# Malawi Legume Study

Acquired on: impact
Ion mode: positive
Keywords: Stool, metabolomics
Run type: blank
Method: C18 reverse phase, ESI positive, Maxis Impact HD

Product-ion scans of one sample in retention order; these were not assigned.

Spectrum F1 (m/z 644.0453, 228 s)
129.112[24]
181.093[20]
269.045[26]
271.940[20]
361.177[21]
373.957[26]
386.023[25]
441.134[20]
451.032[25]
457.876[24]
477.191[26]
538.002[21]
563.129[22]
587.767[21]
597.968[21]
602.022[84]
617.967[39]
622.030[25]
624.019[20]
635.446[20]
640.771[21]
640.933[34]
641.005[100]
641.407[21]
641.504[86]
641.738[20]
641.997[29]
642.507[33]

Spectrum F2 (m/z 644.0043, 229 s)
110.071[17]
134.047[16]
165.997[21]
209.082[15]
212.904[19]
229.033[16]
325.204[19]
347.094[16]
381.291[17]
399.927[18]
475.580[21]
495.964[16]
496.931[17]
518.001[26]
562.012[30]
571.256[17]
572.127[16]
582.045[23]
587.964[17]
599.431[23]
602.022[95]
603.470[18]
611.490[16]
618.941[16]
622.028[27]
641.003[100]
641.489[64]
642.298[27]

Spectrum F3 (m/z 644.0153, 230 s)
86.097[3]
178.014[2]
230.081[2]
238.037[2]
243.158[2]
293.837[3]
317.941[3]
350.111[2]
361.186[2]
385.923[2]
398.117[2]
406.862[2]
419.123[3]
453.994[2]
518.733[2]
552.121[2]
578.461[3]
581.090[3]
602.021[10]
603.024[2]
603.059[3]
613.449[2]
622.023[2]
624.038[2]
636.359[2]
641.004[13]
641.487[2]
644.010[100]

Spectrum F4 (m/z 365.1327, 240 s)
80.949[7]
139.075[9]
150.896[7]
175.133[7]
205.894[12]
215.062[5]
229.079[8]
232.961[9]
242.888[6]
248.979[8]
251.980[8]
252.934[5]
257.101[8]
258.142[9]
260.109[6]
263.137[5]
292.994[9]
312.914[6]
324.134[5]
334.911[6]
334.988[8]
337.176[11]
337.213[5]
339.203[6]
339.987[10]
353.052[7]
357.155[6]
365.136[100]

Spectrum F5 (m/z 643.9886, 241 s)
169.013[19]
185.934[21]
187.034[17]
201.122[18]
250.981[20]
259.101[18]
269.123[17]
292.876[24]
314.980[24]
359.010[18]
369.150[17]
391.982[18]
396.927[18]
492.984[32]
508.023[18]
517.027[18]
542.857[17]
552.369[19]
566.816[17]
582.016[40]
601.926[18]
602.021[68]
617.949[23]
628.932[18]
639.340[26]
641.008[100]
641.514[35]
641.970[18]

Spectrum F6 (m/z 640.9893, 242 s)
159.005[18]
213.926[22]
260.948[21]
302.949[31]
303.041[18]
317.997[22]
325.908[23]
336.936[18]
338.808[20]
375.969[33]
440.993[23]
457.986[25]
460.981[24]
465.087[23]
475.257[29]
480.886[19]
503.371[22]
508.118[25]
542.154[26]
593.126[19]
593.638[22]
602.024[80]
603.039[23]
610.693[27]
614.360[29]
620.753[22]
629.431[19]
640.998[100]

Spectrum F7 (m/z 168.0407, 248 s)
84.961[100]
102.971[23]
120.979[17]
125.977[8]
143.999[33]
163.017[9]

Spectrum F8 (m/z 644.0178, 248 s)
173.045[4]
175.027[4]
183.113[4]
206.940[4]
215.110[4]
258.029[4]
262.136[6]
281.217[4]
304.031[6]
335.978[5]
352.941[4]
388.844[4]
415.107[4]
418.218[4]
435.979[4]
491.814[5]
545.027[4]
569.153[5]
585.493[5]
602.023[18]
603.548[5]
622.025[4]
626.340[5]
634.676[6]
641.000[32]
641.219[5]
641.260[5]
644.014[100]

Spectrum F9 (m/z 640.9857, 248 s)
99.995[17]
149.011[19]
195.111[21]
204.962[17]
262.998[19]
263.127[19]
267.945[23]
327.026[28]
329.969[17]
339.190[18]
358.967[19]
435.979[20]
437.985[17]
449.329[22]
455.998[19]
490.908[19]
512.982[17]
515.067[19]
517.971[18]
521.743[20]
536.030[21]
555.481[17]
582.010[18]
587.081[25]
602.026[100]
604.361[17]
619.045[20]
637.969[19]

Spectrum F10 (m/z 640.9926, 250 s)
84.047[32]
184.068[35]
206.932[33]
243.081[37]
256.097[35]
285.067[70]
296.965[56]
308.975[37]
353.122[44]
408.994[38]
410.715[33]
411.815[41]
415.010[39]
446.725[38]
476.013[44]
525.166[39]
541.007[43]
562.627[37]
574.075[44]
582.019[49]
599.158[37]
602.014[100]
603.065[33]
621.197[35]
622.031[35]
623.013[35]
627.311[38]
628.456[39]

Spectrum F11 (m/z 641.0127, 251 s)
160.881[38]
188.100[46]
199.968[41]
211.026[44]
212.926[68]
248.922[54]
252.979[41]
267.177[44]
283.026[60]
330.142[49]
333.944[43]
336.962[46]
359.145[54]
403.050[44]
406.039[44]
418.829[59]
491.811[40]
538.893[48]
540.011[75]
554.888[40]
560.772[41]
575.940[43]
576.096[46]
582.012[54]
592.704[43]
602.022[100]
638.186[56]
639.063[40]

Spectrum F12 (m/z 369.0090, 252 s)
160.962[47]
163.998[44]
175.079[44]
184.026[81]
208.931[55]
229.918[87]
243.932[65]
247.939[100]
250.113[53]
265.003[60]
276.931[44]
280.899[44]
287.985[44]
288.984[48]
296.162[45]
296.939[47]
297.987[61]
301.937[45]
307.993[50]
318.926[52]
328.689[42]
339.004[92]
341.230[42]
343.034[44]
349.004[52]
355.953[77]
360.010[60]

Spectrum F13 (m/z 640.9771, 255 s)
143.012[27]
177.017[25]
194.061[29]
206.970[32]
251.054[25]
253.029[30]
260.066[25]
282.940[25]
287.951[23]
311.010[25]
331.951[26]
403.852[25]
423.070[26]
436.000[33]
480.444[43]
495.230[33]
499.800[23]
513.200[28]
518.016[26]
532.103[23]
535.645[44]
554.901[25]
555.098[34]
568.601[26]
581.951[39]
583.165[24]
602.012[100]
622.019[28]

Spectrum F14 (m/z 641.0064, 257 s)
133.052[20]
158.959[27]
185.131[24]
187.075[26]
230.049[20]
277.137[23]
305.119[20]
310.973[24]
319.142[23]
351.152[19]
369.072[20]
370.960[21]
381.026[21]
382.023[21]
424.970[23]
479.245[25]
525.204[24]
538.485[20]
542.012[27]
560.855[20]
583.008[24]
597.082[30]
602.015[77]
602.838[23]
622.031[27]
638.797[20]
639.367[20]
641.000[100]

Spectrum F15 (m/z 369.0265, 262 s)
181.124[45]
215.019[42]
217.077[57]
219.096[47]
245.931[65]
247.931[100]
254.919[43]
263.100[60]
285.285[58]
288.974[52]
297.161[40]
305.228[53]
308.002[40]
308.727[55]
319.002[68]
319.934[60]
321.130[43]
328.005[43]
329.008[45]
339.202[70]
349.005[42]
357.405[45]
358.959[50]
367.049[40]
367.149[40]

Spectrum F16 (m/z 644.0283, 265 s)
86.097[34]
136.075[19]
195.073[18]
202.083[20]
203.120[17]
225.929[17]
229.034[18]
230.120[21]
283.114[17]
309.957[17]
332.121[24]
340.797[19]
363.132[21]
367.109[22]
371.971[16]
457.002[16]
472.994[28]
478.863[18]
526.912[19]
558.021[23]
563.484[17]
571.795[17]
587.006[16]
602.031[36]
638.004[28]
641.007[100]
641.281[17]
641.513[30]

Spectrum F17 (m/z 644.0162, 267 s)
152.955[2]
254.876[2]
287.040[2]
289.992[2]
290.259[2]
299.066[3]
300.088[2]
323.022[2]
366.448[2]
403.018[2]
413.973[3]
442.673[2]
455.984[2]
467.452[2]
469.130[2]
479.224[2]
479.970[3]
497.203[4]
499.001[2]
528.629[2]
552.223[2]
581.538[2]
582.087[2]
602.020[3]
622.011[2]
641.002[14]
641.253[3]
644.011[100]

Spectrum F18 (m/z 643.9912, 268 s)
90.055[16]
113.078[22]
120.063[13]
168.984[14]
189.917[22]
207.953[18]
228.884[13]
409.961[16]
415.169[15]
474.955[14]
481.041[14]
520.000[15]
523.919[14]
570.536[14]
579.254[14]
580.057[13]
585.460[18]
602.020[35]
623.007[16]
623.124[18]
624.182[15]
626.253[15]
626.511[16]
628.707[19]
634.845[15]
640.658[19]
641.005[100]
641.504[20]

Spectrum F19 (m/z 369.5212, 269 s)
157.108[48]
183.954[43]
186.028[53]
191.963[43]
200.010[52]
219.977[41]
243.936[57]
245.941[47]
246.923[55]
247.930[100]
292.914[47]
294.950[48]
296.934[48]
297.986[50]
307.979[48]
309.947[45]
329.016[41]
337.964[59]
339.221[79]
349.004[78]
350.010[83]
353.972[60]
358.002[53]
359.006[50]
359.238[43]

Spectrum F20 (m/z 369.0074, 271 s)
167.000[59]
185.956[87]
201.009[61]
206.883[52]
210.922[56]
212.914[54]
223.790[67]
245.093[52]
245.996[70]
246.920[78]
247.932[98]
258.954[54]
265.209[54]
269.942[50]
288.985[76]
289.997[50]
295.338[76]
297.990[67]
305.128[57]
317.967[52]
338.000[100]
342.981[52]
343.119[93]
348.410[63]
348.746[59]
353.192[67]
353.435[59]
359.010[50]

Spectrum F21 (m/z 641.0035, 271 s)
99.984[28]
152.922[41]
169.122[32]
196.027[37]
214.966[46]
249.928[38]
274.091[28]
295.037[43]
308.941[32]
327.962[38]
337.095[33]
381.009[37]
406.944[30]
416.953[37]
425.112[32]
441.999[63]
497.008[41]
501.010[35]
524.035[29]
536.088[38]
537.131[33]
555.111[42]
602.035[100]
604.402[33]
622.024[44]
633.937[30]
635.988[34]
641.004[96]

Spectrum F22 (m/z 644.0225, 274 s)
139.012[15]
140.069[15]
153.061[14]
164.961[15]
197.044[15]
208.926[16]
216.033[17]
229.922[25]
243.054[18]
246.935[22]
334.128[15]
459.943[31]
476.832[15]
479.493[25]
481.498[16]
528.115[18]
550.897[16]
551.968[16]
558.998[16]
575.001[15]
583.937[19]
595.423[17]
622.038[17]
622.577[19]
640.996[100]
641.178[21]
641.237[24]
641.289[31]

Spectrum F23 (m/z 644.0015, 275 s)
116.055[3]
149.002[4]
213.155[3]
217.070[3]
226.927[4]
287.120[3]
296.922[3]
312.747[4]
336.855[4]
340.244[4]
362.277[5]
444.236[3]
465.969[4]
468.683[5]
468.958[4]
525.936[6]
540.001[4]
576.871[4]
582.000[4]
585.384[4]
591.971[4]
602.026[9]
640.919[4]
641.007[13]
641.094[3]
641.522[4]
641.821[3]
644.008[100]

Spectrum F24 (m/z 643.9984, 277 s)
164.960[15]
200.997[14]
204.083[15]
216.983[15]
219.961[14]
268.827[17]
270.917[13]
303.019[12]
337.185[12]
352.018[17]
366.861[14]
379.205[20]
393.039[14]
473.133[16]
477.985[17]
490.266[13]
527.586[13]
588.175[13]
590.893[15]
595.581[24]
602.045[30]
605.143[16]
605.335[18]
609.262[16]
614.484[22]
637.965[13]
641.004[100]
641.991[24]

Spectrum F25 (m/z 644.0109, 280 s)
142.005[3]
164.967[5]
172.120[4]
214.907[4]
226.941[4]
251.933[3]
285.072[5]
306.295[4]
317.059[4]
329.940[4]
358.185[4]
395.127[5]
401.044[6]
421.165[4]
437.214[4]
437.968[3]
453.824[4]
473.206[4]
509.007[4]
528.981[4]
582.037[6]
586.669[4]
596.583[4]
602.025[9]
613.629[4]
622.042[5]
641.010[14]
644.006[100]

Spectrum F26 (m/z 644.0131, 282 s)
129.108[4]
136.926[4]
147.083[4]
155.944[4]
271.955[5]
272.009[5]
290.153[4]
304.809[4]
312.950[5]
371.070[4]
404.978[4]
429.011[4]
455.965[4]
480.211[4]
502.835[4]
511.997[4]
541.294[4]
544.949[6]
591.118[4]
602.027[14]
603.037[5]
615.326[4]
619.077[4]
621.508[6]
641.011[7]
641.481[4]
641.765[10]
644.009[100]

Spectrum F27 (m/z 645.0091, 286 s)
86.098[58]
144.957[58]
156.064[65]
161.000[84]
243.155[81]
262.995[63]
290.130[74]
307.950[67]
310.997[56]
311.980[65]
313.224[77]
333.038[91]
360.990[70]
366.894[72]
379.824[70]
387.317[77]
418.907[60]
429.252[60]
547.024[79]
550.017[63]
563.005[79]
576.935[74]
577.714[58]
598.434[74]
604.912[100]
627.566[65]
638.072[70]
645.019[93]

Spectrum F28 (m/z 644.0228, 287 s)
94.876[24]
197.012[40]
225.165[28]
269.983[27]
288.886[36]
293.133[26]
295.053[28]
299.061[33]
303.130[33]
325.141[24]
327.139[24]
331.210[30]
345.033[28]
346.108[24]
416.028[31]
464.567[28]
490.953[26]
562.004[32]
562.839[33]
578.511[30]
582.012[26]
585.526[33]
594.394[36]
595.029[25]
602.024[100]
603.026[53]
634.825[27]
641.002[66]

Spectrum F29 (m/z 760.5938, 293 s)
86.099[6]
140.073[4]
184.075[100]
185.076[8]
445.230[4]
446.266[4]
499.174[5]
534.995[5]
564.645[5]
620.236[4]
758.572[12]

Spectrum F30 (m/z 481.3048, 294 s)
81.072[7]
85.106[8]
115.074[8]
121.100[11]
131.004[9]
139.115[9]
141.021[9]
155.010[11]
173.046[7]
192.876[14]
214.922[11]
247.252[10]
263.100[7]
296.849[10]
308.289[7]
321.182[8]
327.012[10]
337.278[32]
339.290[100]
339.869[8]
340.292[26]
353.171[12]
363.833[9]
419.499[12]
430.962[7]
436.986[8]
452.502[8]
471.209[8]

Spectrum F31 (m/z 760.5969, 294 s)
125.002[6]
184.074[100]
758.569[14]

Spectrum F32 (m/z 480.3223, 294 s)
83.079[6]
121.101[9]
123.104[6]
138.139[6]
176.082[6]
195.022[7]
198.071[12]
199.079[6]
214.927[6]
221.898[6]
236.998[6]
238.960[7]
239.091[6]
241.158[6]
245.230[6]
275.971[6]
296.985[7]
333.082[6]
337.269[17]
338.275[15]
339.289[100]
340.290[33]
385.204[6]
391.824[7]
406.969[6]
433.046[7]
437.460[6]
478.286[8]

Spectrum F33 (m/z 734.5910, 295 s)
114.070[6]
124.078[5]
133.082[6]
159.021[6]
184.075[100]
186.077[6]
213.041[5]
234.137[6]
263.141[5]
344.209[6]
373.057[5]
380.081[6]
487.934[5]
509.998[7]
583.910[6]
617.451[6]
622.049[9]
643.313[5]
662.063[5]
668.026[5]
683.428[8]
686.969[8]
690.196[6]
690.975[5]
693.978[5]
708.026[6]
732.604[7]
734.586[38]

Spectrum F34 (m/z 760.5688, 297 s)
184.040[4]
184.073[100]
414.300[5]
478.325[4]
758.565[15]

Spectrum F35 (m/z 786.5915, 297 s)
86.097[10]
160.909[11]
164.925[6]
170.077[6]
174.946[5]
184.073[100]
185.077[14]
202.969[7]
217.127[7]
221.102[6]
342.213[5]
431.025[6]
445.179[6]
477.972[6]
483.157[7]
516.961[6]
555.197[6]
588.982[6]
602.000[6]
662.901[6]
701.287[6]
704.085[7]
724.435[7]
727.466[6]
738.616[7]
742.279[5]
784.577[13]
786.589[23]

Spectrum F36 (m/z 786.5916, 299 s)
146.980[5]
168.036[7]
184.073[100]
185.080[13]
186.076[7]
191.132[6]
372.876[4]
412.875[5]
478.009[5]
480.001[5]
480.728[5]
481.083[5]
576.342[5]
622.023[9]
631.055[4]
652.029[5]
696.007[5]
708.400[6]
714.464[4]
714.631[6]
714.911[5]
738.893[6]
760.987[6]
767.640[6]
782.569[12]
783.164[5]
784.565[8]
786.596[30]

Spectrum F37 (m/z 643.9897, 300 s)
81.036[39]
184.067[43]
215.024[45]
232.082[57]
240.047[38]
271.011[39]
326.218[46]
340.124[45]
377.926[54]
396.164[39]
450.123[55]
478.943[38]
508.280[50]
513.362[43]
526.246[43]
540.004[46]
541.319[38]
546.204[43]
570.572[50]
603.512[39]
607.044[38]
609.110[41]
618.282[54]
622.023[62]
627.182[38]
641.000[100]
641.496[45]
641.907[38]

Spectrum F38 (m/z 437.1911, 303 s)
128.943[6]
176.118[6]
183.036[6]
183.098[6]
201.973[7]
209.029[7]
235.013[6]
243.128[6]
247.090[6]
248.986[6]
260.023[7]
316.911[10]
329.657[9]
333.824[6]
365.095[7]
371.231[6]
374.005[10]
375.002[6]
376.913[6]
384.894[6]
393.299[7]
401.272[7]
402.956[8]
408.135[6]
424.915[10]
427.209[8]
434.817[10]
437.193[100]

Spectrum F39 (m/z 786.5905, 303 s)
80.091[5]
146.983[7]
149.022[5]
184.073[100]
185.078[7]
556.165[4]
661.012[4]
705.480[6]
782.689[4]
783.576[5]
784.583[16]
786.595[31]

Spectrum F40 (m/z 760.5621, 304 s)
125.001[6]
184.073[100]
185.074[4]
758.573[17]

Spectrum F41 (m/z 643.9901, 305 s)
137.077[46]
140.982[75]
148.960[75]
159.024[51]
166.097[42]
176.025[49]
226.864[44]
231.916[49]
261.139[44]
334.937[51]
378.780[42]
415.180[42]
426.791[44]
455.953[44]
477.063[53]
503.203[46]
514.815[42]
515.708[44]
524.110[53]
557.302[54]
562.402[44]
574.181[51]
600.106[74]
602.033[100]
605.375[49]
617.491[47]
622.007[58]
641.005[100]

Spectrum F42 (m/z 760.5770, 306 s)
125.003[5]
184.073[100]
185.078[4]
758.570[17]

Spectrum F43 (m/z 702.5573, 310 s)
83.087[5]
121.104[6]
124.021[6]
161.975[5]
184.074[100]
185.073[7]
213.958[8]
263.097[6]
267.283[6]
308.294[8]
323.849[10]
337.273[5]
338.275[7]
339.295[13]
340.298[12]
341.296[7]
362.276[5]
395.170[6]
397.225[6]
482.184[6]
561.521[8]
563.244[6]
608.998[7]
622.026[10]
643.982[7]
656.421[5]
678.023[5]
699.779[5]

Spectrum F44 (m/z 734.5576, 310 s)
114.915[6]
118.087[5]
124.999[11]
184.074[100]
282.065[4]
305.052[5]
316.040[4]
320.950[5]
327.020[5]
328.883[6]
335.181[5]
372.266[4]
384.724[5]
416.775[8]
431.058[5]
501.612[6]
591.311[5]
594.535[5]
644.019[7]
672.974[6]
688.286[5]
702.420[5]
714.098[5]
717.439[5]
732.568[7]
732.614[5]
732.889[5]
734.566[78]

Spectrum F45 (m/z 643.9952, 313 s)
217.144[29]
225.011[48]
230.917[39]
245.138[42]
255.043[35]
323.176[45]
330.832[26]
360.795[42]
362.255[30]
369.068[38]
371.185[29]
395.182[32]
451.217[35]
473.276[48]
496.837[42]
498.303[39]
512.326[38]
527.330[30]
545.512[35]
555.422[48]
568.961[32]
600.000[32]
605.989[29]
622.027[36]
624.954[30]
640.954[33]
640.998[100]
641.503[77]

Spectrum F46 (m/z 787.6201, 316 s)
125.002[7]
184.074[100]
185.077[8]
784.582[7]

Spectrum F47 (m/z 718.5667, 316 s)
86.096[7]
133.045[9]
142.936[9]
162.000[9]
169.009[7]
184.075[100]
186.081[6]
268.967[6]
271.940[6]
286.990[7]
298.761[9]
312.165[9]
313.053[9]
357.060[7]
359.042[6]
369.084[6]
376.208[7]
379.208[7]
534.100[12]
546.334[7]
577.516[15]
578.888[8]
585.908[9]
610.444[6]
636.682[7]
637.627[6]
668.444[7]
718.577[24]

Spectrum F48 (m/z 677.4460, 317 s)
173.133[7]
213.084[7]
219.019[10]
224.055[8]
252.989[7]
295.676[9]
296.984[7]
302.045[8]
309.983[11]
327.169[9]
330.189[7]
353.418[8]
365.126[7]
366.144[12]
389.293[8]
409.847[9]
489.167[12]
501.207[7]
527.796[10]
561.366[7]
598.626[8]
601.192[7]
602.181[7]
619.013[7]
629.804[7]
635.336[8]
648.948[7]
677.444[100]

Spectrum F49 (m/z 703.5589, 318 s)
104.109[7]
125.002[11]
184.074[100]
184.102[6]
185.080[14]
186.081[5]
201.109[7]
220.052[5]
266.285[6]
267.052[6]
311.263[7]
339.292[41]
340.289[6]
364.265[18]
364.318[7]
365.258[7]
368.964[5]
390.274[6]
393.953[5]
463.290[5]
494.809[6]
495.583[5]
524.176[6]
561.526[8]
562.512[6]
644.015[32]
665.663[6]
681.249[5]

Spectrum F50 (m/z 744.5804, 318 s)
98.980[9]
120.087[9]
124.014[9]
159.025[10]
184.072[100]
185.075[16]
253.059[14]
304.734[8]
306.280[9]
331.162[11]
340.290[9]
395.101[8]
413.262[9]
467.035[8]
474.960[8]
511.965[10]
603.543[27]
605.549[10]
621.033[10]
644.025[12]
651.842[12]
675.025[16]
694.609[9]
703.362[12]
705.167[11]
705.978[11]
722.562[8]
744.576[20]

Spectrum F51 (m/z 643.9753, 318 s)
85.031[47]
115.054[39]
118.087[47]
173.028[59]
177.031[49]
224.033[55]
246.782[41]
338.665[47]
343.145[53]
355.214[45]
387.230[53]
419.760[45]
471.469[53]
479.998[41]
502.955[51]
503.038[65]
518.004[73]
546.873[43]
565.559[61]
573.116[49]
582.035[45]
595.753[100]
602.041[57]
603.515[45]
612.028[65]
618.132[47]
641.009[92]
641.918[49]
